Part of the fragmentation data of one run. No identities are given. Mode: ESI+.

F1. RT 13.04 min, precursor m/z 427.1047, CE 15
136.0620 0.26, 158.9508 0.14, 166.9547 0.05, 166.9587 0.04, 184.9670 0.42, 220.9086 0.04,
244.0396 1.00, 245.0405 0.12, 350.0215 0.23, 368.0322 0.05

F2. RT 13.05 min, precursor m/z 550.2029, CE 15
104.1073 0.24, 125.0006 0.12, 184.0735 1.00, 185.0756 0.06, 367.1313 0.06, 367.1398 0.09,
367.1459 0.04

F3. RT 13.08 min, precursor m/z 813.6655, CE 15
110.0706 0.51, 120.0816 1.00, 129.1008 0.52, 129.1041 0.51, 181.0961 0.43, 185.0879 0.45,
578.6704 0.43, 690.9376 0.41, 701.9065 0.39, 705.6024 0.51, 742.7236 0.45, 750.2268 0.49,
767.3966 0.39, 777.3957 0.71, 791.8855 0.39, 795.7421 0.39, 800.3770 0.48, 803.9109 0.64

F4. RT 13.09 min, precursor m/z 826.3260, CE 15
110.0724 0.34, 120.0822 1.00, 129.1034 0.77, 673.3664 0.31, 716.1451 0.32, 716.6744 0.42,
724.1149 0.27, 735.2984 0.32, 738.9978 0.42, 753.1204 0.45, 762.3507 0.31, 764.6003 0.36,
776.1154 0.43, 794.7892 0.33, 821.5982 0.32, 823.2377 0.30, 823.5557 0.29, 824.4407 0.31

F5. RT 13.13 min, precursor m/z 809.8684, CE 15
110.0702 0.42, 120.0792 1.00, 129.1039 0.63, 136.0613 0.61, 239.1164 0.42, 428.0361 0.71,
438.8677 0.44, 623.2000 0.36, 707.6021 0.44, 738.9213 0.37, 739.7455 0.39, 749.0181 0.40,
751.7419 0.51, 751.8502 0.45, 762.5563 0.36, 791.2459 0.44, 794.4149 0.37, 800.0557 0.44

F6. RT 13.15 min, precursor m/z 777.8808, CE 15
102.0550 0.58, 123.0320 0.44, 126.0683 0.54, 129.1025 0.56, 133.0620 0.50, 146.8984 0.83,
189.0891 0.45, 199.0730 0.80, 227.0626 0.72, 227.0687 1.00, 258.8524 0.45, 316.1145 0.99,
318.9655 0.54, 387.1497 0.72, 569.7516 0.70, 663.9355 0.62, 679.3348 0.47, 756.3939 0.49

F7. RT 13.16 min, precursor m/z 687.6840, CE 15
118.8779 0.47, 120.0467 0.46, 129.1028 0.77, 183.0755 0.45, 224.0079 0.79, 331.1614 0.63,
343.0101 0.56, 343.0184 0.58, 407.9357 0.49, 441.9454 0.55, 520.6251 0.67, 549.7996 0.45,
553.1907 0.44, 611.9933 0.45, 632.3564 0.63, 658.0009 0.43, 683.3332 0.43, 687.6869 1.00

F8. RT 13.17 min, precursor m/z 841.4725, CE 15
120.0814 0.21, 136.0777 0.17, 155.0829 0.16, 291.3376 0.14, 738.4951 0.16, 756.0953 0.14,
780.6942 0.14, 790.9487 0.14, 809.0744 0.14, 811.6249 0.14, 818.7813 0.22, 819.1588 0.20,
823.5627 0.17, 827.8052 0.17, 829.6809 0.13, 830.7311 0.22, 833.0911 0.14, 841.4720 1.00

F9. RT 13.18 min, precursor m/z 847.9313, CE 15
110.0707 1.00, 120.0793 0.79, 470.2237 0.53, 471.2134 0.63, 709.5461 0.53, 724.2423 0.86,
747.0394 0.76, 749.3650 0.50, 753.4072 0.48, 770.8472 0.50, 811.0519 0.50, 825.8339 0.55,
827.3424 0.49, 828.9058 0.47, 837.5767 0.53, 840.2228 0.47, 845.5400 0.69, 846.4167 0.55

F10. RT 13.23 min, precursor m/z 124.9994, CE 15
109.3618 1.00

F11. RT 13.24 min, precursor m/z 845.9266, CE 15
102.0558 0.71, 110.0717 0.59, 120.0813 0.72, 156.0768 0.50, 199.1079 0.48, 701.0219 0.49,
710.3817 0.59, 768.9959 1.00, 777.9617 0.49, 785.4260 0.53, 790.5084 0.46, 809.5792 0.54,
814.2184 0.61, 817.3982 0.48, 823.0621 0.51, 831.1655 0.55, 841.2938 0.52, 841.7599 0.59

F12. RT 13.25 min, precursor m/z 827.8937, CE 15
110.0696 0.47, 120.0804 0.40, 129.1034 1.00, 136.0797 0.48, 164.7949 0.43, 471.8948 0.39,
509.2364 0.40, 711.0801 0.40, 762.1147 0.58, 767.8327 0.40, 781.4976 0.49, 788.3547 0.53,
796.6219 0.45, 797.0607 0.45, 800.4230 0.57, 810.6020 0.63, 812.2433 0.76, 815.0482 0.75

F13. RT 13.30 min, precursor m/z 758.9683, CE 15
121.0450 0.11, 129.1013 0.13, 147.0664 0.25, 148.0478 0.11, 156.0327 0.15, 161.0811 0.12,
207.0316 0.18, 221.0844 0.28, 247.7399 0.16, 281.0529 1.00, 282.0503 0.24, 283.0462 0.13,
304.6765 0.12, 326.9640 0.12, 341.0162 0.31, 342.0179 0.15, 415.0359 0.14, 732.3285 0.12

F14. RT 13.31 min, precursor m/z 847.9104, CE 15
110.0706 0.84, 120.0797 0.52, 129.1011 1.00, 136.0747 0.59, 222.1578 0.57, 641.9650 0.37,
706.1229 0.36, 730.9352 0.41, 747.5103 0.40, 751.0809 0.50, 807.4165 0.65, 817.6763 0.39,
818.9655 0.59, 820.7393 0.60, 828.6481 0.38, 830.7410 0.54, 834.2309 0.63, 844.4919 0.69

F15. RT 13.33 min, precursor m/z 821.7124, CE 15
120.0804 0.58, 129.1014 0.63, 136.0756 0.62, 139.0872 0.48, 226.1149 0.53, 579.2995 0.65,
636.3096 0.48, 711.8281 0.56, 720.0883 0.59, 727.6050 0.63, 729.0069 0.53, 748.1931 0.47,
765.0196 0.63, 777.5412 0.50, 815.4015 1.00, 818.5605 0.73, 818.7402 0.50, 818.7698 0.49

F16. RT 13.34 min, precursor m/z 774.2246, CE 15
110.0718 0.78, 120.0807 0.35, 130.0519 0.54, 131.0804 0.32, 177.0331 1.00, 231.0442 0.98,
238.0701 0.35, 355.0729 0.35, 421.0807 0.44, 484.1116 0.35, 550.1124 0.40, 550.1262 0.80,
635.5883 0.31, 733.8648 0.47, 742.1509 0.42, 753.8696 0.47, 756.8825 0.32, 769.6268 0.34

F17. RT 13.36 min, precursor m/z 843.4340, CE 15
109.8470 0.62, 110.0711 0.73, 116.8896 0.55, 120.8402 0.55, 129.1022 0.90, 163.9892 0.59,
171.9582 0.73, 231.1329 0.66, 459.1379 0.59, 757.5721 0.62, 777.1329 0.72, 784.8671 0.94,
801.1321 1.00, 805.5982 0.62, 831.9509 0.76, 834.1671 1.00, 838.1104 0.55, 841.0974 0.57

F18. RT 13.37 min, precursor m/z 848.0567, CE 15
120.0815 0.61, 129.1030 0.82, 136.0772 0.54, 731.3764 0.58, 770.3792 0.45, 779.8949 0.58,
789.3890 1.00, 793.1263 0.46, 807.5371 0.55, 814.4706 0.44, 814.6411 0.45, 825.4273 0.95,
826.9073 0.51, 828.2155 0.59, 835.6313 0.67, 840.8990 0.48, 844.1376 0.91, 848.0482 0.49

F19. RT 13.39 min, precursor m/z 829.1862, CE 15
110.0714 0.74, 120.0800 0.54, 129.1015 0.58, 240.1357 0.40, 281.0516 0.86, 326.9695 0.36,
341.0137 0.60, 355.0675 1.00, 661.8264 0.46, 720.8294 0.38, 721.5625 0.45, 751.2484 0.45,
758.2280 0.72, 804.6661 0.38, 805.9899 0.48, 810.6127 0.51, 818.8411 0.45, 820.7427 0.40

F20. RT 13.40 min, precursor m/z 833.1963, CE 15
110.0716 0.15, 120.0813 0.18, 129.1011 0.18, 147.0657 0.19, 207.0319 0.15, 221.0865 0.46,
222.0827 0.14, 266.9988 0.33, 281.0505 0.65, 282.0497 0.17, 326.9662 0.19, 342.0172 0.17,
355.0694 1.00, 356.0701 0.42, 357.0674 0.25, 815.0390 0.15, 816.8151 0.14, 829.5996 0.15

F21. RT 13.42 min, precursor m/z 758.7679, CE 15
120.0822 0.15, 129.1024 0.22, 147.0658 0.30, 149.0451 0.12, 207.0323 0.27, 221.0817 0.14,
221.0873 0.13, 227.0710 0.13, 267.0018 0.16, 281.0512 1.00, 282.0517 0.38, 305.3741 0.23,
326.9650 0.24, 341.0185 0.46, 342.0171 0.14, 430.0861 0.13, 752.0659 0.13, 754.0331 0.24

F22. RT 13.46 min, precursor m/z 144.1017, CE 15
102.0321 1.00, 119.0955 0.71, 132.0881 0.31, 144.1002 0.65

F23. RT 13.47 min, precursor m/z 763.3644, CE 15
110.0724 0.51, 129.1032 1.00, 140.0723 0.56, 148.0634 0.48, 151.0880 0.41, 169.1332 0.53,
197.1276 0.43, 554.6019 0.39, 564.1732 0.41, 575.2217 0.54, 576.3509 0.41, 601.7950 0.41,
665.3387 0.54, 694.5343 0.58, 707.6170 0.41, 744.1447 0.47, 746.4981 0.46, 760.6613 0.49

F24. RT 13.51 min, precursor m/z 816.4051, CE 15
110.0715 0.91, 120.0814 0.38, 124.8450 0.39, 129.1019 1.00, 136.0746 0.49, 141.0650 0.73,
210.1267 0.37, 226.1211 0.39, 663.1030 0.38, 681.0121 0.70, 730.3865 0.45, 765.8022 0.40,
776.3811 0.45, 782.5678 0.39, 797.6379 0.41, 810.9496 0.39, 812.1932 0.50, 814.5399 0.49

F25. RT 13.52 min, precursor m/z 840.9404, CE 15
110.0698 0.82, 110.0733 0.88, 129.1007 1.00, 129.1046 0.80, 169.1338 0.69, 668.8761 0.60,
763.7596 0.56, 787.3927 0.50, 802.0778 0.71, 802.5115 0.47, 802.6171 0.52, 803.8599 0.81,
805.0857 0.75, 807.0428 0.54, 824.3627 0.71, 825.9362 0.63, 827.2839 0.69, 831.4169 0.93

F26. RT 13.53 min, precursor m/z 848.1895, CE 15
110.0719 1.00, 120.0822 0.71, 284.1251 0.53, 646.3162 0.70, 726.3419 0.53, 749.1319 0.59,
759.6006 0.82, 789.4106 0.74, 805.7766 0.53, 813.4541 0.53, 814.2213 0.53, 822.7801 0.63,
825.5356 0.60, 825.7272 0.68, 838.7422 0.97, 841.6572 0.54, 844.6436 0.55, 844.8571 0.75

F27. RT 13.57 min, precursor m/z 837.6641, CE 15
110.0714 0.73, 129.1030 1.00, 208.9940 0.77, 224.9753 0.53, 717.7164 0.54, 752.4536 0.59,
769.1993 0.72, 781.3071 0.57, 795.2429 0.63, 817.5299 0.79, 820.4797 1.00, 826.6779 0.89,
827.4748 0.65, 830.9521 0.51, 835.0825 0.58, 835.2299 0.60, 835.4049 0.55, 836.1498 0.54

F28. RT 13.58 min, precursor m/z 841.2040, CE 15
110.0708 1.00, 129.1020 0.88, 136.0764 0.39, 218.1158 0.36, 324.1432 0.36, 697.1564 0.40,
713.4542 0.44, 713.7991 0.46, 718.6656 0.47, 719.2103 0.40, 774.9018 0.41, 800.3903 0.43,
813.5143 0.81, 821.1530 0.58, 835.7503 0.76, 835.9750 0.40, 836.6628 0.43, 838.8932 0.43

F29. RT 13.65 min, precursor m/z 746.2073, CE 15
104.9863 0.01, 107.0760 0.01, 110.0698 0.01, 110.0747 0.01, 116.0273 0.02, 129.1026 0.02,
148.8120 0.01, 160.0777 0.01, 167.9407 0.01, 171.1682 0.01, 216.1856 0.01, 217.8602 0.01,
251.1105 0.01, 301.1149 0.01, 359.8662 0.02, 531.7184 0.01, 734.0395 0.02, 746.2081 1.00

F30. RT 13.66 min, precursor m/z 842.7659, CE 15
110.0714 1.00, 120.0808 0.21, 129.1022 0.87, 181.0609 0.26, 231.1251 0.23, 237.1249 0.23,
248.0712 0.25, 444.2266 0.25, 778.2977 0.20, 790.4842 0.31, 793.1409 0.23, 800.3547 0.28,
825.3641 0.34, 825.5177 0.38, 835.9004 0.24, 838.4016 0.20, 838.9883 0.20, 839.9482 0.19

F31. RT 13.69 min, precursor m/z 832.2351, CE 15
110.0704 0.24, 120.0799 0.29, 129.1025 0.48, 147.0673 0.24, 221.0849 0.43, 235.1194 0.25,
267.0023 0.18, 281.0452 0.34, 281.0540 0.34, 282.0509 0.24, 341.0185 0.23, 355.0672 1.00,
356.0683 0.38, 803.2198 0.23, 813.7037 0.25, 816.2245 0.17, 828.3883 0.17, 829.4376 0.28

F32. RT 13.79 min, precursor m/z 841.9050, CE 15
110.0719 1.00, 120.0807 0.30, 129.0999 0.55, 129.1048 0.43, 130.0484 0.28, 732.3090 0.30,
772.3640 0.27, 774.1703 0.30, 787.6783 0.40, 801.0446 0.25, 807.2873 0.34, 808.9393 0.31,
810.8345 0.32, 818.1006 0.26, 831.4445 0.30, 832.4004 0.27, 837.7728 0.29, 839.3978 0.33

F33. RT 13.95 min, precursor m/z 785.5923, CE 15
110.0717 0.88, 129.1042 0.77, 130.0482 1.00, 212.1433 0.48, 216.0928 0.47, 616.2500 0.52,
652.3372 0.56, 698.3647 0.63, 698.6072 0.48, 711.2302 0.58, 719.7031 0.58, 725.7557 0.68,
735.3599 0.58, 740.3292 0.54, 767.0895 0.62, 775.3674 0.97, 779.1452 0.62, 782.1201 0.55

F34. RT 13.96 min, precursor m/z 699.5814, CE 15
101.0732 0.51, 110.0699 0.66, 110.0734 0.87, 120.0828 0.40, 129.1017 1.00, 130.0491 0.47,
157.0977 0.39, 183.1145 0.48, 199.1138 0.34, 201.1225 0.41, 231.0457 0.41, 231.1228 0.64,
235.1183 0.39, 237.1337 0.32, 652.8451 0.45, 660.6418 0.41, 681.2281 0.36, 686.8310 0.33

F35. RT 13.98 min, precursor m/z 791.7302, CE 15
110.0718 1.00, 120.0820 0.48, 129.1037 0.85, 130.0511 0.46, 147.0750 0.45, 186.1214 0.39,
226.1256 0.36, 230.1091 0.35, 497.2592 0.38, 536.2719 0.53, 694.9617 0.53, 738.1422 0.97,
779.1111 0.37, 781.1416 0.42, 781.4027 0.35, 781.9515 0.40, 789.2763 0.35, 789.7507 0.45

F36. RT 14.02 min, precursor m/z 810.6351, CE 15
110.0700 0.50, 110.0732 0.83, 129.1022 1.00, 130.0498 0.52, 235.1188 0.36, 682.6277 0.49,
694.4778 0.42, 744.8560 0.49, 755.0418 0.51, 761.6744 0.38, 765.9874 0.40, 766.7882 0.36,
767.0220 0.36, 776.1161 0.40, 777.7915 0.35, 784.8152 0.60, 802.6622 0.45, 803.6697 0.50

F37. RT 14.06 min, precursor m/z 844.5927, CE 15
120.0802 0.62, 129.0629 0.44, 129.1025 0.76, 161.1762 0.45, 735.4135 0.72, 762.2839 0.71,
770.4739 0.54, 799.4833 1.00, 804.7366 0.49, 808.9782 0.74, 823.7103 0.50, 836.1976 0.62,
836.3083 0.50, 838.3472 0.53, 839.3111 0.53, 841.3510 0.81, 841.3690 0.55, 841.8558 0.44

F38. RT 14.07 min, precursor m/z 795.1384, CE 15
110.0736 0.64, 129.1028 1.00, 130.0492 0.61, 136.0769 0.66, 145.8752 0.90, 213.0856 0.60,
235.1200 0.66, 478.4713 0.57, 515.2708 0.57, 580.0122 0.79, 650.7023 0.64, 756.6428 0.54,
762.3746 0.53, 763.6783 0.96, 763.9805 0.53, 770.9859 0.56, 790.8778 0.71, 793.3971 0.53

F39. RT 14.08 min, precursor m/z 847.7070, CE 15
110.0718 1.00, 115.0876 0.23, 120.0830 0.26, 129.1024 0.71, 130.0519 0.64, 226.1192 0.28,
235.1217 0.24, 703.8144 0.30, 724.9955 0.26, 726.7753 0.24, 727.1036 0.23, 792.3851 0.25,
802.3951 0.27, 805.2946 0.26, 835.4036 0.28, 840.0696 0.29, 840.3924 0.33, 844.9499 0.23

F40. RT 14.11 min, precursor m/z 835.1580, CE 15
110.0701 0.76, 110.0730 0.35, 129.1024 1.00, 169.1358 0.25, 177.1019 0.30, 281.0486 0.28,
283.0501 0.26, 355.0654 0.28, 708.7376 0.32, 752.3907 0.27, 774.3506 0.31, 777.5207 0.29,
804.4193 0.28, 809.8651 0.27, 824.0398 0.26, 824.1360 0.27, 825.5023 0.35, 833.4082 0.25

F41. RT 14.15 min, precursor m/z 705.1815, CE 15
129.1026 0.01, 243.0531 0.01, 310.9669 0.01, 335.9396 0.01, 705.1828 1.00

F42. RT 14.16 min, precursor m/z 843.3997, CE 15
110.0716 0.55, 120.0828 0.75, 129.1001 1.00, 129.1057 0.81, 151.0365 0.52, 171.1120 0.70,
198.8877 0.69, 724.5657 0.81, 733.9360 0.75, 788.8386 0.54, 801.2026 0.85, 812.5283 0.73,
821.1454 0.54, 824.8470 0.53, 830.7695 0.65, 834.6850 0.82, 841.5862 0.73, 841.7321 0.87

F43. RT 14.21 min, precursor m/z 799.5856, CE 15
101.9666 0.34, 110.0714 0.87, 129.1018 1.00, 130.0506 0.33, 137.0116 0.37, 150.8720 0.30,
163.1505 0.54, 191.2379 0.55, 229.2101 0.35, 231.1252 0.38, 379.7187 0.38, 643.1212 0.31,
712.0664 0.47, 751.7283 0.52, 766.3773 0.36, 769.4028 0.30, 783.9921 0.38, 793.0859 0.32

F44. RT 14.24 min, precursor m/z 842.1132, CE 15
110.0713 1.00, 120.0807 0.63, 129.1005 0.65, 136.0751 0.88, 159.0905 0.68, 774.9157 0.43,
794.2803 0.46, 805.6048 0.52, 807.3822 0.51, 818.1377 0.52, 818.7872 0.62, 819.6185 0.45,
821.3344 0.42, 824.5544 0.73, 826.4208 0.50, 827.6407 0.51, 832.4938 0.41, 832.9082 0.48

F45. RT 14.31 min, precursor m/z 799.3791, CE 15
110.0705 0.97, 120.0816 0.39, 129.1020 1.00, 130.0485 0.38, 141.1034 0.36, 145.0624 0.42,
199.1071 0.39, 212.1391 0.37, 740.6084 0.82, 754.2588 0.38, 775.9022 0.36, 779.4553 0.90,
781.0584 0.35, 781.3492 0.49, 782.4026 0.37, 787.0839 0.35, 792.6303 0.47, 796.3037 0.42

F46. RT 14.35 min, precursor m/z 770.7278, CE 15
110.0716 0.26, 117.0060 0.24, 117.9038 0.33, 129.1026 1.00, 133.0107 0.25, 135.0866 0.22,
136.0654 0.26, 140.0016 0.29, 155.1683 0.27, 182.9574 0.78, 226.1202 0.24, 346.7354 0.29,
380.1079 0.27, 394.0048 0.27, 401.3484 0.23, 673.3431 0.24, 749.3477 0.26, 767.4222 0.31

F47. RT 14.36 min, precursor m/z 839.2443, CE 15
110.0717 0.99, 120.0812 0.46, 129.1010 0.98, 130.0512 0.36, 235.1177 0.31, 408.8141 0.32,
773.3981 0.41, 793.4257 0.33, 807.2867 0.34, 808.0616 0.43, 809.4535 0.49, 821.1858 0.46,
829.2491 0.32, 830.2186 0.36, 832.8176 0.56, 834.6199 0.43, 834.7661 0.39, 835.5686 1.00

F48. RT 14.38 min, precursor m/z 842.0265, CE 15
110.0706 0.85, 129.1003 0.74, 129.1054 0.54, 130.0499 0.37, 136.0754 0.79, 763.1849 0.42,
790.0054 0.38, 791.6237 0.37, 795.4730 0.46, 797.3886 0.50, 800.9777 0.62, 801.8917 0.50,
806.8464 0.35, 828.2328 0.50, 832.4078 0.53, 833.2109 1.00, 836.4865 0.98, 838.0345 0.45

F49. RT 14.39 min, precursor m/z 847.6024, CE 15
110.0722 0.51, 129.1025 1.00, 136.0749 0.23, 548.5938 0.25, 637.1302 0.24, 717.5659 0.25,
783.8899 0.25, 790.6208 0.31, 792.6506 0.56, 801.6891 0.24, 804.8467 0.26, 827.4798 0.38,
830.9360 0.29, 832.3611 0.35, 834.6022 0.26, 839.8626 0.33, 844.4207 0.85, 845.9907 0.34

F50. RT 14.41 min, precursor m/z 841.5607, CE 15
110.0710 0.93, 111.0359 0.56, 115.9589 0.57, 120.1043 0.62, 123.1614 0.54, 129.1017 1.00,
136.0763 0.79, 149.8828 0.50, 187.1269 0.53, 299.3373 0.52, 671.8160 0.54, 788.4792 0.52,
808.6730 0.54, 827.7423 0.55, 828.5410 0.88, 834.1423 0.51, 837.9173 0.68, 838.5740 0.66

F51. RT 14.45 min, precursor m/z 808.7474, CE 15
110.0718 0.94, 120.0800 0.67, 129.1015 0.60, 130.0520 0.41, 136.0752 0.80, 701.2120 0.42,
703.2407 0.47, 736.1187 0.93, 742.2101 0.42, 761.0958 0.49, 766.4050 0.40, 772.5162 0.48,
777.8708 0.56, 780.7811 0.44, 783.2198 0.40, 786.3974 1.00, 802.9114 0.41, 805.4229 0.49

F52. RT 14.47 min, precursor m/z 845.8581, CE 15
101.0723 0.45, 110.0698 1.00, 120.0825 0.48, 129.1029 0.48, 130.0510 0.74, 136.0749 0.58,
183.1481 0.51, 681.1898 0.43, 730.8983 0.47, 746.9550 0.65, 752.8478 0.61, 800.7223 0.54,
819.0910 0.45, 825.7387 0.58, 826.7896 0.80, 837.1890 0.50, 837.5460 0.93, 842.8231 0.45

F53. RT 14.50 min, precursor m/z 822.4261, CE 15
109.1043 0.40, 110.0717 0.41, 119.1581 0.59, 120.0812 0.64, 129.1037 0.80, 136.0769 0.75,
166.8228 0.36, 183.8586 0.43, 192.1281 0.48, 262.7744 0.39, 528.4495 0.47, 760.2276 1.00,
771.2694 0.86, 794.0030 0.47, 799.2282 0.38, 800.2040 0.58, 811.0481 0.56, 819.5179 0.52

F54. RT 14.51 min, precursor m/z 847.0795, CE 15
110.0729 0.44, 129.1025 0.71, 136.0772 1.00, 151.8802 0.43, 410.6957 0.61, 632.8151 0.37,
649.4935 0.39, 757.6281 0.46, 768.1723 0.37, 790.8866 0.41, 823.2120 0.46, 825.1821 0.63,
832.0711 0.40, 832.1425 0.41, 833.5596 0.40, 834.1089 0.39, 834.2287 0.55, 844.4164 0.48

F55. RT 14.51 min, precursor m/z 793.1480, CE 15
110.0704 1.00, 120.0817 0.61, 136.0753 0.75, 159.0919 0.40, 169.0968 0.36, 328.2048 0.62,
447.3099 0.48, 656.0375 0.55, 678.8529 0.48, 753.3750 0.48, 753.8470 0.49, 758.5201 0.54,
767.2355 0.55, 772.8495 0.36, 773.8893 0.62, 784.4042 0.53, 788.1586 0.72, 788.7287 0.42

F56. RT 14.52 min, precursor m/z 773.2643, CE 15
120.0783 0.32, 120.0824 0.31, 129.1010 1.00, 185.0940 0.31, 231.0421 0.42, 550.1288 0.31,
601.0002 0.41, 655.1165 0.34, 656.3835 0.32, 683.8444 0.41, 739.4790 0.89, 742.8258 0.31,
743.4020 0.43, 753.9675 0.64, 755.2582 0.30, 761.3683 0.37, 763.6673 0.31, 770.1589 0.29

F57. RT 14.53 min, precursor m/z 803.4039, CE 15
110.0697 0.42, 112.0763 0.44, 120.0804 0.92, 129.1020 1.00, 315.8120 0.83, 406.2094 0.43,
617.7988 0.44, 733.9178 0.48, 756.5743 0.45, 760.2579 0.44, 763.6429 0.50, 770.9834 0.43,
773.1722 0.78, 775.3311 0.86, 777.4114 0.93, 780.6968 0.49, 788.3807 0.43, 793.8845 0.42

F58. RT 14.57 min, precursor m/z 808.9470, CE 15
110.0716 0.71, 120.0797 1.00, 129.1019 0.86, 136.0764 0.35, 694.4059 0.35, 713.3498 0.36,
755.2362 0.34, 770.7535 0.55, 770.8140 0.39, 778.6382 0.38, 796.9327 0.71, 797.4988 0.63,
800.5781 0.35, 800.5944 0.38, 802.1584 0.74, 803.8937 0.42, 804.2532 0.35, 805.9338 0.37

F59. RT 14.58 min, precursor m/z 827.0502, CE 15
110.0717 0.75, 116.0707 0.38, 120.0809 1.00, 129.1022 0.94, 136.0745 0.75, 693.0432 0.39,
737.3469 0.37, 777.7204 0.40, 783.4395 0.50, 788.5869 0.36, 806.4167 0.43, 809.0039 0.45,
810.0276 0.45, 810.5038 0.36, 816.3955 0.47, 816.6710 0.42, 822.6100 0.39, 824.7338 0.41

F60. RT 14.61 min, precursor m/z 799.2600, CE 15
110.0717 0.62, 120.0820 0.85, 129.1025 1.00, 136.0763 0.40, 629.6201 0.48, 644.8446 0.40,
662.3140 0.53, 675.0192 0.39, 704.9250 0.63, 753.1362 0.55, 765.1969 0.44, 774.8937 0.46,
786.6339 0.46, 787.3699 0.60, 790.4232 0.56, 790.6690 0.58, 793.4066 0.63, 796.3810 0.53

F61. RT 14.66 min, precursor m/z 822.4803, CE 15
120.0782 0.72, 120.0825 1.00, 129.1011 0.86, 136.0763 0.80, 734.1935 0.72, 750.9104 0.53,
752.6542 0.82, 774.0416 0.74, 777.7308 0.60, 778.3584 0.52, 781.6435 0.53, 787.0410 0.82,
804.6089 0.53, 810.4694 0.52, 811.7108 0.69, 818.4161 0.55, 818.8707 0.73, 820.0472 0.68

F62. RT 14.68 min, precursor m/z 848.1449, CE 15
110.0715 1.00, 120.0818 0.88, 129.1022 0.93, 136.0762 0.45, 222.8631 0.34, 687.1033 0.36,
713.2521 0.35, 759.5109 0.45, 767.0404 0.39, 770.4126 0.47, 770.6935 1.00, 773.9745 0.38,
818.6804 0.38, 822.2340 0.39, 827.6011 0.52, 836.2302 0.45, 836.8865 0.37, 841.9097 0.39

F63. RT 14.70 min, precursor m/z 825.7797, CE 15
120.0803 0.64, 129.1019 0.41, 134.0816 0.32, 136.0755 0.34, 176.8412 0.38, 203.8852 0.50,
212.1004 0.50, 242.1987 0.37, 757.6276 0.32, 766.6565 0.84, 776.3531 0.37, 792.0878 0.41,
800.5820 0.43, 802.0853 1.00, 807.2280 0.48, 812.0813 0.36, 813.9715 0.35, 817.6155 0.33

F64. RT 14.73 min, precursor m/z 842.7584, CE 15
110.0714 0.49, 129.1022 1.00, 704.8179 0.36, 745.5427 0.33, 758.0756 0.28, 768.9459 0.55,
772.6545 0.28, 788.5316 0.30, 826.0171 0.47, 830.5021 0.61, 836.0524 0.36, 838.0970 0.35,
840.0962 0.32, 840.2902 0.65, 840.9991 0.35, 841.0281 0.29, 841.1682 0.30, 842.7659 0.38

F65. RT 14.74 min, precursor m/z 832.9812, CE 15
110.0710 0.23, 120.0819 0.22, 129.1035 0.28, 136.0781 0.18, 147.0642 0.29, 221.0840 0.52,
266.9991 0.37, 281.0473 0.44, 281.0536 0.35, 326.9641 0.20, 355.0689 1.00, 356.0732 0.38,
705.2701 0.20, 783.4193 0.16, 789.4045 0.24, 808.8570 0.17, 809.2392 0.20, 817.4139 0.17

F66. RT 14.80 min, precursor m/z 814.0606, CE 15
110.0714 0.90, 120.0800 1.00, 129.1035 0.78, 199.1074 0.42, 398.3487 0.44, 687.5941 0.48,
697.0671 0.43, 720.7725 0.86, 733.4297 0.54, 737.0682 0.56, 756.3921 0.51, 757.2059 0.86,
764.9324 0.91, 769.3749 0.63, 790.2943 0.68, 803.1810 0.48, 804.9083 0.44, 808.5334 0.52

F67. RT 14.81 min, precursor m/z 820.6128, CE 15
110.0734 0.35, 120.0824 0.35, 129.1019 1.00, 136.0746 0.52, 446.0860 0.35, 688.0976 0.51,
731.2375 0.43, 741.4850 0.48, 807.7105 0.39, 809.6081 0.46, 810.3073 0.37, 811.4040 0.77,
812.2904 0.34, 814.6729 0.43, 814.7934 0.46, 814.8964 0.44, 816.5287 0.32, 816.6399 0.40

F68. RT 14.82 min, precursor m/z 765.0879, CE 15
110.0720 0.13, 120.0800 0.12, 129.1033 0.43, 130.0515 0.14, 592.3147 0.11, 686.7107 0.11,
694.3273 0.11, 713.0404 0.11, 715.6436 0.11, 728.0016 0.15, 736.5121 0.12, 750.3428 0.13,
757.8864 0.12, 759.0866 0.11, 759.6727 0.15, 762.0817 0.19, 762.0935 0.20, 765.0916 1.00

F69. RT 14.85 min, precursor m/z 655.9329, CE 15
104.8857 0.47, 104.9296 0.45, 105.0758 0.48, 129.1027 1.00, 136.0223 0.75, 145.1319 0.42,
164.0749 0.54, 170.9785 0.50, 175.9318 0.44, 193.7932 0.60, 194.8197 0.50, 210.0228 0.40,
271.7280 0.62, 431.7004 0.69, 499.8364 0.51, 507.2950 0.41, 535.7426 0.49, 652.4916 0.42

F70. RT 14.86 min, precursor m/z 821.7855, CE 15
120.0812 0.63, 129.1026 1.00, 136.0756 0.75, 207.1134 0.45, 656.8691 0.33, 680.7247 0.54,
708.3387 0.47, 732.6004 0.32, 746.5846 0.52, 764.7302 0.38, 774.7868 0.34, 780.5616 0.44,
791.1118 0.56, 801.7954 0.38, 807.0823 0.41, 815.0563 0.37, 818.9598 0.48, 819.5355 0.33

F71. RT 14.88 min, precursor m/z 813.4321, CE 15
110.0717 0.64, 129.1024 1.00, 136.0787 0.45, 217.1363 0.35, 701.1796 0.34, 765.1962 0.37,
766.6914 0.34, 768.7379 0.46, 772.3887 0.41, 775.9497 0.36, 787.5236 0.36, 793.4295 0.44,
798.8851 0.43, 801.5418 0.39, 803.7563 0.38, 808.7487 0.37, 809.6902 0.47, 811.4146 0.47

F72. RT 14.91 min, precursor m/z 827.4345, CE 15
105.9555 0.61, 107.8928 0.78, 118.9336 0.77, 120.0812 0.76, 163.0600 0.77, 165.8067 0.67,
174.8985 1.00, 209.1965 0.63, 280.1305 0.69, 304.1676 0.63, 307.7410 0.96, 590.8515 0.70,
686.3804 0.78, 791.2039 0.62, 794.1187 0.80, 796.2177 0.78, 800.5202 0.95, 822.6355 0.63

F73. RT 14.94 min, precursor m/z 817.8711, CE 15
110.0713 1.00, 120.0783 0.26, 129.1013 0.55, 136.0750 0.24, 159.0949 0.26, 605.2679 0.25,
647.2740 0.23, 680.5687 0.24, 686.5750 0.28, 723.3340 0.27, 744.6333 0.25, 748.8221 0.28,
751.4224 0.23, 783.5681 0.26, 783.7859 0.28, 797.0174 0.27, 804.3929 0.27, 815.2601 0.37

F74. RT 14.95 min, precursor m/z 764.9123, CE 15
120.0820 0.81, 129.1019 1.00, 136.0774 0.82, 715.3587 0.44, 721.6746 0.45, 725.3725 0.41,
727.3954 0.42, 733.4012 0.40, 737.4360 0.52, 748.7301 0.40, 748.7798 0.52, 751.9590 0.42,
752.3362 0.51, 753.0605 0.78, 757.8376 0.50, 761.7776 0.40, 763.4088 0.63, 764.9185 0.86

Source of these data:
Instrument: Waters SYNAPT G2-S
